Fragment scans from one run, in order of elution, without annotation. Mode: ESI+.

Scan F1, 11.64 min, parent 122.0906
79.044 82
103.047 45
105.039 32
105.063 999
106.068 178
113.948 43
122.091 114

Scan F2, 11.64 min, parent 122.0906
79.042 69
105.063 999
106.067 102
122.091 205

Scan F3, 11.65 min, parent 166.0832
80.940 147
95.042 87
107.040 80
120.075 999
132.044 60
143.995 57
149.056 117
166.087 378

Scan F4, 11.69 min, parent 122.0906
79.047 47
103.045 34
105.063 999
106.067 120
122.093 146

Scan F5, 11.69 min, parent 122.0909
79.046 42
105.063 999
106.066 141
106.880 22
122.092 405

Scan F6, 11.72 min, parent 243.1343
133.093 60
154.070 91
163.909 94
225.032 45
226.188 91
241.218 34
243.133 999

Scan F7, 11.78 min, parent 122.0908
79.046 58
98.986 71
105.063 999
106.038 35
106.068 155
122.090 213

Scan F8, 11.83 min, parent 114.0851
74.927 47
97.068 103
114.086 999

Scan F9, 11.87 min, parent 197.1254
98.051 124
123.076 176
124.107 124
155.929 103
169.131 51
197.123 999

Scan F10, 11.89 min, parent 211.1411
86.088 117
98.054 53
114.088 30
130.026 29
131.110 21
166.109 34
170.076 27
182.110 22
183.132 38
183.154 42
211.142 999

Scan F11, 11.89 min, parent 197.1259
98.048 127
99.058 113
141.136 71
153.061 67
154.151 78
169.137 212
197.122 999

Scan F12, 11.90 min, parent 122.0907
79.048 56
81.058 41
103.049 68
105.064 999
106.067 25
107.051 31
122.090 385

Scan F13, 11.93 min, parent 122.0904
79.045 98
103.044 123
105.063 999
106.068 104
106.980 26
122.090 89

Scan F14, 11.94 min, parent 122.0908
79.044 62
103.046 31
105.038 66
105.063 999
106.066 112
122.092 190

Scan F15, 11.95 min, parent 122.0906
79.046 153
95.042 39
105.064 999
106.065 35
122.091 202

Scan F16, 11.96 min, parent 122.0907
79.045 181
103.050 67
104.956 42
105.063 999
106.066 90
120.068 23
122.093 131

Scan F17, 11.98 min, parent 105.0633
103.047 180
105.063 999

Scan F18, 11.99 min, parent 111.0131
86.998 255
87.998 384
88.993 53
97.002 999
98.995 154
106.008 783
107.009 125

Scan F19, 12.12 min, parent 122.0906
80.041 29
105.062 999
106.066 205
110.009 64
122.090 170

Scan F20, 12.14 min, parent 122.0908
97.998 117
105.064 999
106.067 117
106.960 41
122.091 204

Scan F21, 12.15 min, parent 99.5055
83.988 139
86.996 635
87.998 821
88.994 74
90.944 116
96.002 883
97.003 999

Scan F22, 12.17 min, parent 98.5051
85.994 34
86.997 999
87.996 190
90.093 80
90.941 55
94.936 43
96.004 438
97.004 346

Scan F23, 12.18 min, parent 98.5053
86.996 999
87.998 218
90.948 73
93.933 50
95.982 46
96.002 561
97.003 343

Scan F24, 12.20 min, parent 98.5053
74.932 121
77.989 131
85.999 52
86.997 999
87.998 211
88.993 64
90.938 97
96.002 977
97.003 216

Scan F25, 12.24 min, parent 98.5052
77.989 91
78.990 41
85.999 33
86.997 999
90.000 52
90.938 39
95.002 46
95.873 24
96.003 939
96.047 27
97.002 205

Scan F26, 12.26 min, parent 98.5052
76.924 26
77.989 107
85.998 117
86.996 999
87.120 38
87.995 31
90.941 43
95.004 127
96.003 981
97.002 87

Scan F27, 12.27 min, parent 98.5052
77.989 104
85.999 121
86.996 802
87.996 56
90.946 48
95.006 42
96.002 999
97.003 122

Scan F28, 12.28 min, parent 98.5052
77.005 30
77.992 117
80.936 36
86.996 775
87.996 39
88.946 23
90.938 37
94.006 35
95.004 23
96.003 999
97.005 59

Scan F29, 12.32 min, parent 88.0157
85.999 999
86.174 240

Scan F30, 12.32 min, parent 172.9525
80.002 133
85.026 77
90.896 398
92.892 94
110.099 105
116.932 77
125.933 87
126.918 84
129.098 91
131.925 182
133.041 105
133.924 157
145.964 77
149.935 999
150.943 77
151.936 217
155.050 122
156.942 119
159.062 129
165.131 108
167.945 213
170.000 70

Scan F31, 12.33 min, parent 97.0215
77.992 76
86.997 999
88.943 68
95.006 169

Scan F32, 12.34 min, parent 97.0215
77.995 270
85.999 169
86.995 999
87.036 183
97.019 101

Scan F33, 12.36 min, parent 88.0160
77.991 772
85.999 999
86.018 397

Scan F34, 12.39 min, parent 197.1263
84.948 69
115.951 49
118.989 60
131.945 52
133.963 55
141.144 63
147.013 106
151.950 63
154.075 52
154.961 100
161.000 60
167.974 52
178.050 69
178.996 60
180.980 100
182.135 34
190.963 57
190.983 72
197.126 999

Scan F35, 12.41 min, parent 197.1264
84.954 68
100.069 49
101.974 82
108.907 44
130.056 41
133.962 98
137.088 85
140.945 46
148.975 90
150.965 44
154.071 150
154.964 98
156.893 96
156.977 57
159.963 46
169.074 65
169.124 96
171.988 87
174.988 30
177.022 60
179.008 104
197.126 999

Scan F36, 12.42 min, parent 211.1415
83.075 44
84.952 139
86.088 164
97.055 57
98.054 213
98.979 55
114.089 95
139.008 47
149.934 53
154.067 57
165.988 47
167.024 46
168.972 58
178.912 60
183.145 195
184.961 55
185.141 71
186.917 64
189.077 60
201.000 44
204.942 113
211.139 999

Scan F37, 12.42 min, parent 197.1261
74.923 42
86.089 73
98.053 97
98.989 91
115.953 51
116.991 91
120.932 73
125.957 67
136.042 76
141.130 142
143.969 70
151.980 127
154.068 121
162.093 51
166.997 106
167.016 82
169.131 109
182.081 106
197.126 999

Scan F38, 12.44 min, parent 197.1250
84.945 62
97.979 56
98.044 48
100.070 51
103.941 48
115.950 67
124.108 78
133.961 54
149.956 105
151.121 67
152.179 94
154.052 59
157.076 51
161.045 72
168.003 86
168.989 91
169.131 234
173.979 54
174.989 51
182.131 32
194.001 86
197.126 999

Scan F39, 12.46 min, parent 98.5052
85.997 163
86.998 578
90.941 99
96.003 999
96.067 42

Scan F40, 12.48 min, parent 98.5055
85.996 82
86.011 85
86.997 906
87.999 68
88.012 87
90.879 96
90.942 106
95.001 65
96.003 999
96.059 65

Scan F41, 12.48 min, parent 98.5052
86.000 57
86.997 787
87.997 70
88.014 164
90.941 46
95.003 77
96.003 999

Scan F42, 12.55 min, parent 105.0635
79.047 310
81.007 56
90.009 93
95.042 109
103.048 116
105.063 999

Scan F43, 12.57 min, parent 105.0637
77.030 64
79.043 154
95.041 44
103.050 156
105.063 999

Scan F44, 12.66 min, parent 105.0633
77.029 58
79.046 224
97.000 66
103.048 149
105.063 999

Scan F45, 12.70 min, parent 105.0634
79.042 101
103.048 146
105.064 999

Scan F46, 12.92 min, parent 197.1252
74.919 33
98.053 142
100.065 45
112.080 43
118.916 43
123.085 40
124.095 22
128.944 36
131.957 43
139.044 40
146.027 54
152.101 29
153.059 36
154.070 71
156.095 29
156.954 33
157.998 37
175.969 29
180.041 31
180.945 46
185.978 34
197.127 999

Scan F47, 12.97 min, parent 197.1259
98.052 53
111.961 38
124.107 48
133.961 57
141.139 48
146.039 70
154.069 107
154.945 38
156.987 82
160.037 89
162.037 59
164.965 61
169.128 152
172.980 44
173.980 48
179.058 36
181.102 55
186.052 51
197.125 999

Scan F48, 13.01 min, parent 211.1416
84.952 40
98.056 38
114.084 117
125.981 79
127.074 43
138.124 40
141.112 51
143.074 32
144.019 53
154.068 166
156.029 34
158.967 40
162.011 47
165.034 60
167.091 45
183.145 75
183.171 43
190.945 30
197.084 74
204.972 47
206.032 62
211.140 999

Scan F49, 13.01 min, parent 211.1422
84.953 102
86.090 71
98.056 139
107.075 45
114.089 35
118.919 34
127.084 30
138.124 75
143.996 27
147.090 50
154.071 26
155.150 30
167.009 34
168.022 30
169.071 24
169.097 31
170.152 45
171.099 30
180.033 24
183.148 118
185.935 41
211.140 999

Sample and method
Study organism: Homo sapiens
Instrument: maXis
Sample: extract: SPE, 100% methanol elution; method: C18 reverse phase, positive ESI, maXis Impact HD; material: culture supernatant; medium: tryptic soy broth; setting: aerobic; strain: Lactobacillus jensenii JV-V16
Study: HMP cultures full set
Keywords: bacteria, cultures, gut
